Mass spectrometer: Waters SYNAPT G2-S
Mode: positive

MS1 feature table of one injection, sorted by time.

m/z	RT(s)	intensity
375.251	513	1.1e3
397.293	513	7.8e2
449.267	513	6.8e2
411.250	513	6.3e2
391.224	513	6.1e2
566.382	514	5.9e3
622.409	514	2.1e3
311.295	514	1.6e3
313.274	514	1.0e3
150.112	514	3.9e2
674.439	515	4.9e2
369.349	516	9.0e2
812.447	516	5.8e2
363.251	518	1.5e3
428.375	518	1.4e3
379.224	518	9.1e2
305.245	518	6.4e2
309.206	518	3.7e2
400.378	519	3.0e3
407.277	519	1.6e3
282.279	519	9.5e2
366.241	519	8.6e2
592.396	520	6.3e2
820.608	520	6.2e2
413.263	520	3.4e2
297.240	521	2.2e3
776.572	521	1.5e3
794.594	521	8.7e2
819.604	521	4.0e2
301.076	521	4.0e2
732.545	522	2.4e3
228.232	522	9.2e2
393.240	522	7.2e2
732.449	522	4.2e2
644.494	523	3.8e3
688.520	523	3.6e3
268.264	523	5.2e2
421.345	523	4.9e2
864.674	523	4.7e2
600.468	524	7.0e3
263.237	524	1.0e3
383.363	524	9.2e2
669.503	524	4.6e2
668.620	524	4.1e2
672.526	525	1.4e3
377.170	525	1.1e3
444.405	525	6.8e2
483.411	525	4.6e2
524.371	526	5.5e3
451.363	526	5.3e3
495.389	526	1.9e3
737.261	526	1.1e3
489.318	526	1.0e3
422.355	526	4.0e2
284.334	526	3.5e2
457.234	526	3.4e2
297.240	527	5.3e3
424.363	527	4.8e3
341.266	527	4.4e3
151.097	527	2.5e3
195.123	527	1.6e3
429.261	527	1.4e3
133.086	527	1.2e3
401.267	527	1.1e3
313.215	527	8.6e2
445.235	527	7.8e2
550.625	527	7.3e2
239.149	527	5.4e2
530.369	527	4.8e2
574.394	527	4.6e2
327.102	527	3.5e2
645.455	528	5.7e2
864.681	528	5.2e2
823.309	528	4.0e2
413.229	528	3.4e2
830.548	529	8.0e2
368.257	529	4.0e2
659.505	529	4.0e2
580.297	529	3.8e2
628.505	529	3.4e2
327.252	529	3.3e2
521.376	530	4.2e2
550.433	530	3.8e2
886.606	531	3.8e2
442.319	531	3.4e2
842.583	532	4.8e2
733.509	532	3.9e2
309.278	532	3.5e2
377.265	534	1.8e3
337.273	534	1.6e3
393.241	534	1.4e3
427.245	534	7.7e2
798.560	534	7.0e2
754.527	534	6.4e2
245.226	534	5.7e2
429.239	534	4.7e2
457.272	534	4.6e2
579.292	535	1.0e3
710.506	535	7.1e2
702.532	535	6.4e2
418.264	535	4.1e2
812.439	535	3.9e2
813.594	535	3.3e2
161.060	536	2.6e3
730.566	536	1.5e3
768.544	536	9.9e2
815.567	536	5.9e2
636.465	536	5.7e2
583.400	536	3.3e2
790.588	537	1.2e3
834.614	537	7.9e2
510.396	537	5.3e2
133.064	537	4.8e2
509.322	537	4.8e2
812.572	537	4.7e2
831.551	537	3.5e2
311.256	538	4.5e3
397.379	538	2.0e3
746.562	538	1.7e3
680.494	538	1.0e3
724.523	538	8.8e2
553.369	538	6.9e2
304.300	538	4.7e2
637.470	538	4.4e2
638.380	538	4.1e2
236.166	538	3.4e2
407.277	538	3.2e2
702.536	539	2.7e3
327.230	539	1.1e3
325.213	539	4.9e2
561.281	539	4.6e2
830.535	539	3.5e2
658.508	540	3.6e3
340.394	540	1.8e3
427.245	540	1.1e3
864.673	540	9.7e2
579.294	540	8.7e2
489.286	540	5.9e2
255.231	540	4.8e2
591.220	540	4.8e2
642.479	540	4.4e2
794.581	540	4.1e2
402.357	540	4.0e2
228.204	540	3.4e2
256.264	541	6.1e3
570.456	541	6.0e3
614.483	541	3.1e3
819.612	541	1.2e3
437.285	541	9.3e2
395.206	541	8.5e2
638.391	541	5.0e2
379.194	541	4.4e2
578.435	541	3.3e2
526.431	542	6.8e3
465.378	542	1.9e3
509.405	542	8.2e2
795.636	542	5.2e2
733.520	542	4.4e2
429.244	542	3.8e2
215.126	542	3.4e2
840.290	542	3.4e2
554.429	542	3.2e2
482.405	543	5.6e3
438.379	543	4.5e3
311.256	543	3.0e3
171.139	543	2.5e3
333.300	543	2.3e3
355.283	543	2.0e3
897.468	543	1.6e3
151.097	543	1.4e3
399.308	543	1.3e3
371.255	543	1.3e3
443.336	543	1.1e3
459.308	543	1.0e3
415.281	543	1.0e3
195.122	543	9.4e2
503.333	543	7.0e2
371.126	543	7.0e2
794.633	543	6.1e2
619.285	543	6.0e2
776.537	543	4.9e2
459.285	543	3.7e2
720.302	544	1.2e3
386.399	544	4.7e2
453.262	544	4.1e2
199.181	544	3.8e2
732.545	544	3.3e2
593.416	544	3.2e2
788.608	545	1.4e3
480.329	545	1.0e3
411.393	545	9.3e2
557.406	545	5.0e2
337.103	545	3.2e2
818.605	546	3.4e3
325.211	546	1.9e3
282.279	546	1.6e3
535.252	546	8.0e2
495.328	546	7.8e2
236.168	546	7.3e2
355.152	546	6.3e2
550.425	546	6.0e2
280.097	546	4.9e2
788.620	546	3.9e2
627.426	546	3.7e2
694.634	546	3.7e2
842.584	546	3.3e2
830.545	547	4.3e3
327.254	547	9.6e2
544.456	547	9.1e2
415.152	547	8.2e2
539.377	547	6.8e2
516.425	547	6.6e2
836.610	547	6.2e2
506.319	547	5.9e2
908.704	547	5.9e2
761.593	547	5.7e2
821.659	547	5.3e2
251.048	547	5.2e2
495.353	547	5.0e2
822.750	547	4.8e2
719.526	547	4.6e2
350.255	547	4.2e2
431.127	547	3.5e2
355.069	547	3.3e2
399.252	549	1.3e3
451.303	549	1.1e3
393.239	549	1.0e3
463.304	549	6.5e2
777.626	549	5.2e2
494.349	549	4.8e2
826.622	549	4.5e2
549.414	550	1.1e3
473.265	550	7.2e2
297.240	550	6.1e2
415.221	550	6.0e2
591.216	550	5.8e2
771.609	550	4.6e2
439.193	550	4.3e2
677.512	550	3.7e2
607.456	550	3.4e2
325.271	551	1.9e3
820.649	551	1.7e3
601.433	551	6.2e2
575.103	551	5.8e2
575.245	551	4.6e2
706.509	551	4.5e2
583.406	551	4.3e2
832.596	552	8.3e2
457.292	552	3.7e2
744.544	553	2.3e3
760.573	553	1.9e3
804.602	553	1.8e3
788.573	553	1.6e3
250.177	553	1.3e3
441.321	553	8.2e2
577.334	553	8.0e2
838.659	553	4.6e2
173.133	553	4.4e2
695.593	553	4.2e2
732.550	553	4.1e2
683.493	553	4.0e2
789.589	553	3.9e2
665.387	553	3.8e2
510.326	553	3.4e2
716.550	554	3.4e3
700.520	554	2.6e3
859.614	554	1.4e3
381.275	554	1.1e3
677.420	554	6.0e2
485.350	554	5.6e2
550.342	554	5.4e2
522.386	554	5.0e2
733.543	554	4.5e2
747.557	554	4.4e2
776.576	554	3.5e2
765.469	554	3.4e2
194.118	554	3.4e2
705.520	554	3.3e2
858.614	555	2.8e3
673.528	555	1.9e3
846.650	555	1.7e3
902.639	555	1.6e3
319.285	555	1.1e3
529.369	555	9.6e2
946.667	555	7.4e2
341.266	555	6.8e2
721.447	555	4.7e2
545.342	555	4.4e2
746.568	555	3.6e2
718.557	555	3.4e2
810.750	555	3.3e2
628.499	556	5.6e3
814.585	556	5.4e3
656.493	556	2.8e3
612.467	556	2.2e3
453.260	556	2.0e3
672.527	556	1.9e3
283.263	556	1.5e3
864.677	556	1.1e3
589.370	556	1.0e3
568.441	556	9.9e2
573.396	556	9.6e2
551.414	556	9.5e2
797.553	556	9.1e2
362.303	556	7.4e2
595.441	556	6.9e2
688.518	556	6.0e2
574.398	556	5.9e2
750.605	556	5.8e2
835.517	556	5.7e2
357.241	556	5.4e2
411.395	556	4.5e2
540.446	557	6.5e3
584.472	557	5.4e3
363.310	557	2.0e3
503.204	557	1.0e3
791.490	557	9.9e2
522.379	557	8.8e2
644.492	557	8.8e2
633.396	557	7.8e2
709.508	557	7.7e2
795.639	557	6.0e2
357.147	557	5.6e2
617.425	557	5.5e2
445.291	557	5.1e2
373.121	557	4.8e2
512.378	557	4.5e2
455.276	557	3.5e2
577.369	557	3.4e2
739.572	557	3.4e2
607.231	557	3.4e2
905.755	557	3.3e2
496.420	558	6.7e3
435.367	558	4.8e3
512.415	558	3.5e3
452.395	558	3.3e3
556.441	558	2.5e3
600.467	558	1.7e3
407.336	558	1.6e3
424.363	558	1.5e3
665.482	558	1.5e3
533.404	558	1.1e3
511.357	558	1.1e3
517.343	558	9.1e2
385.292	558	6.7e2
533.342	558	6.5e2
195.123	558	6.5e2
380.338	558	6.1e2
177.112	558	5.4e2
495.388	558	5.4e2
487.230	558	5.3e2
635.282	558	5.1e2
527.335	558	3.7e2
519.176	558	3.4e2
600.411	558	3.3e2
729.558	558	3.3e2
638.482	559	6.7e3
309.278	559	3.8e3
594.456	559	3.7e3
599.412	559	3.4e3
555.386	559	3.3e3
615.386	559	3.1e3
659.411	559	2.7e3
325.271	559	2.5e3
577.431	559	2.4e3
468.388	559	2.4e3
621.455	559	2.2e3
369.298	559	2.1e3
703.439	559	2.0e3
571.359	559	1.8e3
151.097	559	1.7e3
385.272	559	1.5e3
747.463	559	1.5e3
133.086	559	1.1e3
687.465	559	1.1e3
550.431	559	1.1e3
575.282	559	8.5e2
531.256	559	7.7e2
451.362	559	7.4e2
731.491	559	6.5e2
636.476	559	6.0e2
563.204	559	5.7e2
429.318	559	5.5e2
517.369	559	4.7e2
621.358	559	3.9e2
777.535	559	3.5e2
787.621	559	3.5e2
643.437	561	1.6e3
547.230	561	1.2e3
467.203	561	1.2e3
489.318	561	9.8e2
591.258	561	8.3e2
445.294	561	7.3e2
473.306	561	7.2e2
423.240	561	6.4e2
473.346	561	6.1e2
401.267	561	4.7e2
311.116	561	4.6e2
474.308	561	4.4e2
536.614	561	3.9e2
